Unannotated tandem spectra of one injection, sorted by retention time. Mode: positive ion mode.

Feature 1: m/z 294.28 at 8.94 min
{73.57/140; 83.04/53; 87.47/104; 196.72/117; 196.75/49; 196.80/335; 196.85/46; 196.88/121; 202.23/157; 202.31/573; 202.39/145; 221.84/999; 294.27/460; 294.30/100}

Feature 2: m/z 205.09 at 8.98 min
{55.46/296; 73.58/226; 83.04/130; 87.44/79; 87.47/157; 87.49/68; 89.92/65; 90.23/60; 149.02/81; 184.17/56; 196.72/177; 196.80/574; 196.88/193; 202.31/999}

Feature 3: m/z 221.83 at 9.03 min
{73.56/52; 73.57/109; 83.04/61; 87.47/111; 90.25/24; 105.83/23; 121.36/24; 140.98/24; 184.17/35; 196.72/110; 196.80/327; 196.88/99; 202.31/558; 221.83/999}

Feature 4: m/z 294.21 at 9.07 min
{73.56/145; 83.04/61; 87.44/58; 87.47/96; 89.94/26; 153.01/30; 171.63/27; 184.17/38; 196.72/121; 196.80/333; 196.88/108; 202.31/574; 221.84/999; 294.23/455}

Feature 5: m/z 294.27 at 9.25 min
{73.57/127; 83.03/49; 87.44/49; 87.47/93; 129.19/25; 184.09/32; 196.72/112; 196.80/338; 196.88/107; 202.31/579; 202.40/155; 221.85/999; 244.07/25; 294.28/448}

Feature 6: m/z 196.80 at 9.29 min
{55.46/476; 73.57/451; 73.58/101; 83.03/186; 87.44/112; 87.45/123; 87.47/260; 87.49/116; 196.67/106; 196.72/278; 196.75/214; 196.80/999; 196.85/122; 196.88/333}

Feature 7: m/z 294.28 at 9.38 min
{73.57/106; 83.04/68; 87.44/46; 87.47/106; 90.23/27; 168.11/26; 178.03/26; 183.37/27; 196.72/110; 196.80/342; 196.88/100; 202.31/569; 221.84/999; 294.25/339}

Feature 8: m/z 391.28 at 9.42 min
{149.02/351; 167.03/61; 196.72/107; 196.75/83; 196.80/333; 196.85/63; 196.88/107; 202.23/137; 202.31/574; 202.40/153; 221.85/999; 279.16/45; 294.26/500; 332.14/175}

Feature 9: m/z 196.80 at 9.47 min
{55.46/477; 67.74/88; 73.57/461; 73.57/148; 83.04/171; 87.44/131; 87.47/281; 87.49/115; 196.67/87; 196.72/293; 196.75/245; 196.80/999; 196.85/127; 196.88/336}

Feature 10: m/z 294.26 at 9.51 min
{73.57/149; 83.04/59; 87.44/49; 87.47/96; 196.72/114; 196.75/82; 196.80/329; 196.85/43; 196.88/105; 202.23/158; 202.31/582; 202.40/156; 221.85/999; 294.27/490}

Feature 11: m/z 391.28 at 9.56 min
{149.02/306; 167.03/53; 196.72/107; 196.75/71; 196.80/358; 196.85/58; 196.88/88; 202.23/150; 202.31/588; 202.39/147; 221.85/999; 294.26/115; 294.29/458; 332.14/170}

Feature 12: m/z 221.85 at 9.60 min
{73.57/85; 73.57/112; 87.44/49; 87.47/102; 87.49/61; 196.72/113; 196.75/65; 196.80/335; 196.85/59; 196.88/114; 202.23/157; 202.31/567; 202.40/151; 221.85/999}

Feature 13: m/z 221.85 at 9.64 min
{73.57/160; 83.03/54; 87.44/46; 87.47/89; 87.49/45; 184.18/45; 196.72/97; 196.75/72; 196.80/333; 196.88/103; 202.23/157; 202.31/556; 202.40/153; 221.85/999}

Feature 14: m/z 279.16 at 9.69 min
{73.56/97; 83.03/72; 87.44/54; 87.47/100; 87.49/54; 89.92/36; 149.02/882; 184.10/31; 196.72/105; 196.80/355; 196.88/106; 202.31/570; 221.85/999; 223.10/31}

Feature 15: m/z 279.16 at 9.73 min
{73.57/134; 83.03/61; 87.44/54; 87.47/83; 149.02/783; 196.72/109; 196.75/69; 196.80/325; 196.85/50; 196.88/97; 202.23/134; 202.31/562; 202.39/136; 221.85/999}

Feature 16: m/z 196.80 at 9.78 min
{55.46/509; 73.57/494; 83.03/160; 87.44/121; 87.47/290; 87.49/162; 184.18/102; 196.70/106; 196.72/277; 196.75/261; 196.80/999; 196.83/130; 196.85/140; 196.88/308}

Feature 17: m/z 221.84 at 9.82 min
{73.57/129; 81.21/26; 83.03/50; 87.47/97; 87.49/56; 89.92/34; 90.23/33; 184.19/36; 196.72/116; 196.80/340; 196.88/104; 202.23/154; 202.31/560; 221.84/999}

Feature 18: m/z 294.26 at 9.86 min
{73.56/130; 83.03/68; 87.44/62; 87.47/103; 196.72/102; 196.75/69; 196.80/334; 196.88/117; 202.23/151; 202.31/569; 202.39/148; 221.85/999; 294.26/460; 294.29/92}

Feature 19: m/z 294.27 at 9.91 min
{83.03/54; 87.44/48; 87.47/113; 87.49/59; 196.72/120; 196.75/76; 196.80/324; 196.85/54; 196.88/104; 202.23/163; 202.31/553; 202.39/157; 221.85/999; 294.28/444}

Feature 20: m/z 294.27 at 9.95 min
{73.56/135; 87.44/65; 87.47/86; 196.72/121; 196.80/341; 196.84/62; 196.88/116; 202.23/153; 202.31/580; 202.40/161; 221.85/999; 294.23/102; 294.26/481; 294.29/118}

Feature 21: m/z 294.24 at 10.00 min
{73.56/154; 78.72/24; 83.03/55; 87.47/101; 89.92/29; 183.39/29; 184.19/41; 196.72/103; 196.80/356; 196.88/126; 202.23/147; 202.31/571; 221.85/999; 294.24/475}

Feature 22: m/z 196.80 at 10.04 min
{55.46/460; 73.57/338; 73.57/231; 83.04/134; 87.44/125; 87.47/264; 87.49/143; 184.19/102; 196.72/300; 196.75/199; 196.80/999; 196.85/182; 196.88/264; 196.90/95}

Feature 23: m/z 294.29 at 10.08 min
{73.57/145; 83.04/57; 87.44/51; 87.47/87; 87.49/53; 196.72/99; 196.75/64; 196.80/330; 196.88/108; 202.23/145; 202.31/572; 202.39/147; 221.84/999; 294.28/493}

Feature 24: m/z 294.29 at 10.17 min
{73.56/148; 83.03/55; 87.47/102; 87.49/43; 89.91/29; 184.12/34; 196.72/110; 196.80/328; 196.88/112; 202.31/553; 202.39/144; 221.85/999; 250.66/29; 294.22/483}

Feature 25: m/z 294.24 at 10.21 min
{73.57/145; 83.03/72; 87.47/95; 89.92/28; 152.38/24; 184.12/34; 196.72/96; 196.80/343; 196.88/112; 202.31/557; 221.84/999; 221.88/43; 250.77/29; 294.29/477}

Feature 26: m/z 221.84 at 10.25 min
{73.57/132; 83.04/63; 87.47/110; 87.49/50; 89.92/39; 103.30/27; 143.52/27; 144.21/27; 183.62/25; 196.72/107; 196.80/348; 196.88/110; 202.31/559; 221.84/999}

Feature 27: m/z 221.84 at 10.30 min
{73.56/102; 73.57/86; 83.04/56; 87.47/94; 87.49/52; 196.72/115; 196.75/78; 196.80/350; 196.85/52; 196.88/113; 202.23/152; 202.31/568; 202.40/154; 221.84/999}

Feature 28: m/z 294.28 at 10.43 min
{73.57/140; 83.03/58; 87.44/51; 87.47/100; 89.92/34; 184.11/36; 196.72/105; 196.80/345; 196.88/100; 202.23/155; 202.31/570; 202.40/147; 221.84/999; 294.28/467}

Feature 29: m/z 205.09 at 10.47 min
{55.46/314; 73.57/244; 73.57/90; 83.03/103; 87.47/162; 196.72/204; 196.75/98; 196.80/608; 196.85/73; 196.88/196; 202.23/275; 202.29/79; 202.31/999; 202.40/286}

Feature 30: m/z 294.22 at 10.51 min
{73.57/154; 83.03/64; 87.47/114; 196.72/101; 196.75/66; 196.80/345; 196.85/51; 196.88/96; 202.23/139; 202.32/556; 202.40/162; 221.82/55; 221.84/999; 294.28/472}

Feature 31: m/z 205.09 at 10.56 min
{55.46/299; 73.57/251; 83.03/112; 87.44/86; 87.47/164; 149.02/114; 196.72/190; 196.75/146; 196.80/582; 196.85/88; 196.88/171; 202.23/279; 202.31/999; 202.40/273}

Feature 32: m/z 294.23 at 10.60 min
{83.03/61; 87.47/96; 196.72/86; 196.75/93; 196.80/336; 196.85/66; 196.88/112; 202.23/144; 202.31/588; 202.40/147; 221.84/999; 294.18/63; 294.25/380; 294.29/186}

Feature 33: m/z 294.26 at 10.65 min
{73.57/130; 79.82/30; 83.04/58; 87.47/105; 109.57/23; 180.00/22; 184.19/31; 196.72/106; 196.80/337; 196.88/109; 202.31/582; 221.84/999; 257.18/23; 294.27/440}

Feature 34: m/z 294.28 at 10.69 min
{73.56/125; 83.03/56; 87.47/101; 196.72/102; 196.75/70; 196.80/350; 196.85/49; 196.88/107; 202.23/151; 202.31/559; 202.40/143; 221.85/999; 294.26/441; 294.29/133}

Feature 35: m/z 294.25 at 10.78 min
{73.56/120; 83.03/73; 87.47/90; 123.22/28; 184.13/27; 196.72/105; 196.80/337; 196.88/98; 202.23/168; 202.31/559; 202.40/157; 205.42/24; 221.83/999; 294.25/434}

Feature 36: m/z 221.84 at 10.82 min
{73.57/149; 73.57/42; 83.04/56; 87.47/89; 87.49/41; 196.73/112; 196.76/65; 196.81/332; 196.85/56; 196.89/117; 202.23/155; 202.31/568; 202.40/155; 221.84/999}

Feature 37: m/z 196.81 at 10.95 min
{55.46/455; 73.56/138; 73.56/407; 73.57/126; 83.03/161; 87.45/146; 87.47/261; 87.49/138; 184.20/120; 196.73/291; 196.76/221; 196.81/999; 196.86/159; 196.89/317}

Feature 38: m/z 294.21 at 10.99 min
{73.56/143; 83.03/58; 87.45/40; 87.47/84; 89.92/25; 140.91/26; 196.73/96; 196.81/328; 196.89/96; 202.32/557; 221.79/37; 221.85/999; 250.68/27; 294.22/449}

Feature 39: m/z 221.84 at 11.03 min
{73.57/174; 83.03/61; 87.44/57; 87.47/92; 89.92/43; 90.24/27; 123.68/25; 183.48/27; 183.98/33; 196.72/110; 196.80/329; 196.88/116; 202.32/555; 221.83/999}

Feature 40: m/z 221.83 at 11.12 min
{73.56/162; 83.04/52; 87.47/105; 87.49/45; 196.72/123; 196.76/78; 196.80/327; 196.85/46; 196.88/116; 202.23/155; 202.32/573; 202.40/162; 221.82/44; 221.84/999}

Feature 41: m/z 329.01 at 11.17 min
{87.45/67; 87.47/98; 196.73/110; 196.76/78; 196.81/346; 196.86/64; 196.89/96; 202.23/162; 202.32/578; 202.40/142; 221.84/999; 253.00/71; 294.24/79; 294.27/470}

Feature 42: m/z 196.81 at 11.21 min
{55.46/499; 73.57/406; 73.57/205; 83.04/218; 87.45/188; 87.47/322; 87.49/119; 184.20/107; 196.72/353; 196.76/231; 196.78/122; 196.81/999; 196.85/149; 196.89/284}

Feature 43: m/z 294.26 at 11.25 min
{73.56/104; 80.31/28; 83.04/72; 87.47/102; 87.49/49; 89.92/36; 90.24/26; 196.72/95; 196.80/339; 196.88/100; 202.23/147; 202.32/586; 221.84/999; 294.25/325}

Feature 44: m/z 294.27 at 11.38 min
{73.56/134; 83.03/66; 87.45/49; 87.47/100; 183.40/24; 196.73/102; 196.81/338; 196.88/125; 197.66/24; 202.31/584; 221.84/999; 251.32/25; 285.36/24; 294.24/459}

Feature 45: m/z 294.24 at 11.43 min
{73.56/156; 83.03/57; 87.45/56; 87.47/90; 125.39/26; 141.10/24; 184.19/32; 196.73/111; 196.81/327; 196.89/110; 202.32/568; 202.40/148; 221.83/999; 294.26/481}

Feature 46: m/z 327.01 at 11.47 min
{87.47/108; 98.98/86; 174.99/95; 196.73/92; 196.76/74; 196.81/328; 196.89/113; 202.23/167; 202.32/571; 202.40/141; 221.84/999; 251.00/145; 294.26/468; 294.29/89}

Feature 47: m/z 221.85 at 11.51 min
{73.57/156; 78.77/27; 83.04/49; 87.47/95; 87.49/30; 140.99/28; 184.19/41; 196.73/95; 196.81/348; 196.88/110; 202.24/167; 202.32/580; 202.67/31; 221.85/999}

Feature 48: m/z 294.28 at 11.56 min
{83.03/51; 87.44/40; 87.47/90; 89.92/30; 117.27/26; 129.16/28; 172.93/24; 184.19/34; 196.72/95; 196.80/333; 196.88/112; 202.32/566; 221.84/999; 294.28/385}

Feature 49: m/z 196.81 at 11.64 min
{55.46/486; 56.20/70; 60.94/74; 73.57/396; 83.04/193; 87.45/158; 87.47/295; 90.91/70; 96.50/69; 129.69/76; 184.19/105; 196.73/339; 196.81/999; 196.89/324}

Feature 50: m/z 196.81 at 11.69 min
{55.46/490; 73.57/413; 83.03/162; 87.45/150; 87.47/262; 87.49/158; 110.08/78; 168.60/76; 196.71/78; 196.73/350; 196.76/228; 196.81/999; 196.86/191; 196.89/319}

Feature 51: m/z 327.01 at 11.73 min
{83.04/72; 87.47/90; 89.92/33; 98.98/73; 174.99/80; 196.72/96; 196.80/350; 196.88/105; 202.32/577; 202.67/28; 221.84/999; 251.00/119; 294.23/471; 313.24/36}

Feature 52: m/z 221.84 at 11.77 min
{73.57/51; 73.57/137; 83.04/57; 87.44/58; 87.47/106; 196.72/108; 196.75/83; 196.80/355; 196.85/45; 196.88/116; 202.23/167; 202.32/577; 202.40/161; 221.84/999}

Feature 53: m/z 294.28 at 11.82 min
{73.57/138; 83.04/59; 87.47/95; 146.62/29; 183.74/37; 184.10/28; 196.72/109; 196.80/342; 196.89/119; 202.24/160; 202.32/577; 202.40/168; 221.83/999; 294.27/479}

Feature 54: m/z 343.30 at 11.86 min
{87.47/93; 87.49/57; 196.73/106; 196.76/59; 196.81/360; 196.89/113; 202.24/152; 202.32/572; 202.40/149; 221.84/999; 240.23/618; 294.26/478; 294.29/87; 332.14/174}

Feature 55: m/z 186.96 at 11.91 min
{55.46/896; 55.93/188; 73.55/186; 73.56/855; 73.56/218; 81.47/139; 83.03/351; 87.44/336; 87.47/506; 87.49/294; 89.92/224; 105.93/267; 128.95/999; 145.93/633}

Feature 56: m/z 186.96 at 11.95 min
{55.46/990; 55.93/182; 73.55/359; 73.56/845; 83.04/425; 87.44/261; 87.47/542; 87.49/406; 105.93/315; 128.95/999; 140.98/186; 145.93/766; 183.74/169; 184.17/185}

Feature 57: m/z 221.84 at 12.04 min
{73.56/48; 73.56/155; 83.04/67; 87.47/107; 87.49/49; 196.73/107; 196.76/83; 196.78/55; 196.81/338; 196.89/105; 202.24/147; 202.32/591; 202.40/140; 221.84/999}

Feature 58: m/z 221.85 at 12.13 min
{73.55/161; 83.04/47; 87.45/51; 87.47/114; 196.73/114; 196.76/73; 196.81/338; 196.86/66; 196.89/109; 202.24/159; 202.32/578; 202.41/145; 221.81/51; 221.84/999}

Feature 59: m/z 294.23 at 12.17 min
{73.56/133; 83.04/58; 87.45/57; 87.47/91; 196.73/102; 196.76/70; 196.81/340; 196.89/107; 202.24/150; 202.32/574; 202.41/156; 221.84/999; 294.23/446; 294.25/125}

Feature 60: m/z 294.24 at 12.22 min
{87.45/60; 87.47/93; 87.49/62; 196.73/113; 196.76/74; 196.81/332; 196.89/106; 202.24/172; 202.32/565; 202.40/139; 221.85/999; 294.17/76; 294.21/427; 294.24/157}

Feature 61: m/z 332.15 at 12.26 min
{83.03/61; 87.45/51; 87.47/102; 196.73/112; 196.76/65; 196.81/335; 196.89/97; 202.24/141; 202.32/569; 202.40/152; 221.84/999; 294.19/47; 294.27/473; 332.13/164}

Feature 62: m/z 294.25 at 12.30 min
{73.56/126; 83.04/51; 87.45/51; 87.47/84; 87.49/48; 196.73/125; 196.76/82; 196.81/332; 196.89/110; 202.24/152; 202.32/575; 202.40/149; 221.85/999; 294.25/449}

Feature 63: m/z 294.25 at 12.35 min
{83.04/56; 87.45/39; 87.47/87; 87.50/61; 89.92/39; 196.68/33; 196.73/103; 196.81/313; 196.89/122; 202.23/133; 202.32/576; 221.84/999; 241.93/25; 294.25/455}

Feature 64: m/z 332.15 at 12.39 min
{83.04/56; 87.47/96; 196.73/111; 196.76/75; 196.81/321; 196.86/84; 196.89/124; 202.23/161; 202.32/573; 202.40/142; 221.84/999; 294.22/53; 294.26/465; 332.15/167}

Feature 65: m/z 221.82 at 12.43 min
{73.57/123; 75.21/23; 83.04/64; 87.47/100; 89.92/30; 110.52/24; 179.42/25; 184.16/31; 196.73/120; 196.81/358; 196.89/112; 202.32/580; 212.14/25; 221.83/999}

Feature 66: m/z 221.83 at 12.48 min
{73.56/65; 73.57/71; 73.57/105; 83.04/57; 87.45/51; 87.47/98; 196.73/123; 196.76/53; 196.81/326; 196.89/112; 202.24/140; 202.32/584; 202.40/146; 221.83/999}

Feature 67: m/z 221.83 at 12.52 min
{73.57/161; 83.04/71; 87.45/48; 87.47/98; 87.49/58; 196.73/94; 196.76/73; 196.81/342; 196.86/52; 196.89/111; 202.24/154; 202.32/568; 202.40/150; 221.82/999}

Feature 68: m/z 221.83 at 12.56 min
{73.57/149; 77.66/26; 83.04/39; 87.47/113; 87.49/40; 89.92/27; 103.21/27; 130.00/25; 169.75/26; 196.73/110; 196.81/354; 196.89/109; 202.32/583; 221.83/999}

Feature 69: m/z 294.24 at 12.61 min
{73.57/146; 83.04/60; 87.47/84; 87.50/58; 95.19/25; 110.59/25; 162.64/25; 178.85/24; 184.16/35; 196.73/102; 196.81/337; 202.32/574; 221.83/999; 294.26/481}

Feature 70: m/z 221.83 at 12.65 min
{73.57/164; 83.04/57; 87.45/49; 87.47/88; 137.22/22; 182.53/24; 184.17/30; 186.71/25; 196.73/101; 196.81/344; 196.89/115; 202.32/566; 202.40/148; 221.83/999}

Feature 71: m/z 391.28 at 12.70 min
{149.02/254; 196.73/102; 196.76/95; 196.81/318; 196.86/71; 196.89/90; 202.24/147; 202.32/575; 202.40/151; 221.83/999; 294.29/457; 294.32/108; 332.14/165; 360.78/44}

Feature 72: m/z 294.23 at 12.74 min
{73.56/144; 83.04/62; 87.47/101; 87.49/40; 89.92/37; 129.04/25; 183.94/35; 196.73/100; 196.81/334; 196.89/109; 202.32/564; 202.68/31; 221.83/999; 294.25/456}

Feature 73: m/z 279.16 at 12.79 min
{73.56/98; 83.04/54; 87.47/105; 87.50/49; 89.48/24; 124.71/28; 149.02/787; 153.02/24; 183.94/32; 196.73/113; 196.81/351; 196.89/108; 202.32/587; 221.83/999}

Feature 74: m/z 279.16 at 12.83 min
{73.56/147; 73.57/44; 83.04/60; 87.47/99; 149.02/651; 196.73/89; 196.76/45; 196.79/50; 196.81/341; 196.89/100; 202.24/162; 202.32/566; 202.41/166; 221.84/999}

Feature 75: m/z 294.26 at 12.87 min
{83.04/55; 87.45/49; 87.47/102; 87.49/37; 196.73/108; 196.76/81; 196.81/346; 196.89/104; 202.24/145; 202.32/579; 202.41/154; 221.84/999; 294.26/408; 294.32/52}

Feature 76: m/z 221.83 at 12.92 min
{73.56/180; 83.04/44; 87.45/45; 87.47/99; 87.49/41; 196.73/111; 196.76/84; 196.81/347; 196.86/51; 196.89/104; 202.24/147; 202.32/563; 202.40/148; 221.84/999}

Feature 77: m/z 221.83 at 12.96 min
{73.57/173; 73.58/45; 83.03/53; 87.45/59; 87.47/104; 196.73/116; 196.76/56; 196.81/348; 196.86/56; 196.89/104; 202.24/147; 202.32/576; 202.40/159; 221.83/999}

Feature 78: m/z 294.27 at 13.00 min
{73.56/65; 73.56/137; 83.03/60; 87.47/89; 196.73/105; 196.76/67; 196.81/338; 196.89/109; 202.24/143; 202.32/570; 202.40/156; 221.84/999; 294.22/89; 294.25/472}

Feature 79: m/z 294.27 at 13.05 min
{73.56/144; 83.04/58; 86.47/27; 87.47/89; 89.92/40; 184.17/39; 196.73/105; 196.81/331; 196.89/114; 202.24/169; 202.32/592; 202.40/140; 221.83/999; 294.25/469}

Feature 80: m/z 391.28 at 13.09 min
{149.02/215; 167.03/41; 196.73/102; 196.76/73; 196.81/343; 196.89/94; 202.24/155; 202.32/560; 202.41/136; 221.83/999; 221.85/62; 221.87/46; 294.28/385; 332.14/171}

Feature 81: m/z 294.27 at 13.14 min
{73.57/146; 83.04/64; 87.47/102; 87.49/62; 196.73/99; 196.76/86; 196.81/320; 196.86/50; 196.89/113; 202.24/155; 202.32/568; 202.41/153; 221.83/999; 294.27/466}

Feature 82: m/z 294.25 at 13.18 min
{73.57/150; 83.04/56; 87.45/48; 87.47/103; 196.73/101; 196.76/78; 196.78/46; 196.81/349; 196.89/120; 202.24/152; 202.32/572; 202.41/143; 221.83/999; 294.26/491}

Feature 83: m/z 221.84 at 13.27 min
{73.57/110; 83.04/76; 87.45/47; 87.47/91; 87.50/60; 89.92/39; 140.98/33; 184.18/35; 196.73/124; 196.81/334; 196.89/110; 202.32/577; 202.67/28; 221.84/999}

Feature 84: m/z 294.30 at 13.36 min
{73.57/142; 83.04/52; 87.47/100; 87.97/23; 130.66/23; 140.58/25; 184.10/30; 196.73/105; 196.81/356; 196.89/108; 202.24/149; 202.32/575; 221.84/999; 294.28/454}

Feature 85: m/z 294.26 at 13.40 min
{73.57/146; 83.04/57; 87.45/51; 87.47/94; 89.92/28; 90.23/26; 184.18/26; 196.73/109; 196.81/336; 196.89/98; 202.32/577; 218.83/24; 221.84/999; 294.27/465}

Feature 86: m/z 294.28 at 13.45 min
{73.57/157; 83.04/45; 87.47/101; 87.50/49; 196.73/105; 196.76/74; 196.81/349; 196.89/121; 202.24/140; 202.32/584; 202.40/156; 221.84/999; 294.28/463; 294.31/86}

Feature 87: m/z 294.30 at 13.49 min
{73.57/165; 83.04/54; 87.45/60; 87.47/88; 196.73/111; 196.76/76; 196.81/333; 196.89/95; 202.24/153; 202.33/564; 202.41/141; 221.84/999; 294.29/491; 294.33/49}

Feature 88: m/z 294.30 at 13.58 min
{83.04/66; 87.45/44; 87.47/86; 87.50/50; 196.73/117; 196.76/81; 196.81/347; 196.86/52; 196.89/96; 202.24/159; 202.32/572; 202.41/154; 221.83/999; 294.29/355}

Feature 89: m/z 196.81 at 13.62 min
{55.46/499; 73.57/194; 73.57/411; 73.58/99; 83.04/209; 87.45/188; 87.47/278; 87.50/121; 196.73/328; 196.76/183; 196.81/999; 196.84/108; 196.86/133; 196.89/283}

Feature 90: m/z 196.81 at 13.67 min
{55.46/511; 73.57/381; 73.57/145; 83.03/169; 87.45/144; 87.46/107; 87.47/273; 87.50/123; 196.73/338; 196.76/208; 196.81/999; 196.86/205; 196.89/342; 196.91/129}

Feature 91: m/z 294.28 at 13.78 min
{70.81/27; 83.03/60; 87.45/37; 87.47/105; 87.50/49; 89.92/41; 125.34/26; 184.17/34; 196.73/111; 196.81/346; 196.89/104; 202.33/576; 221.84/999; 294.30/442}

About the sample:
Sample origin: Streptomyces sp.
Run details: strain: MA37; method: HR-ESI-MS
Dataset: Legonoxamine B siderophore
Tags: hydroxamate siderophore
Repository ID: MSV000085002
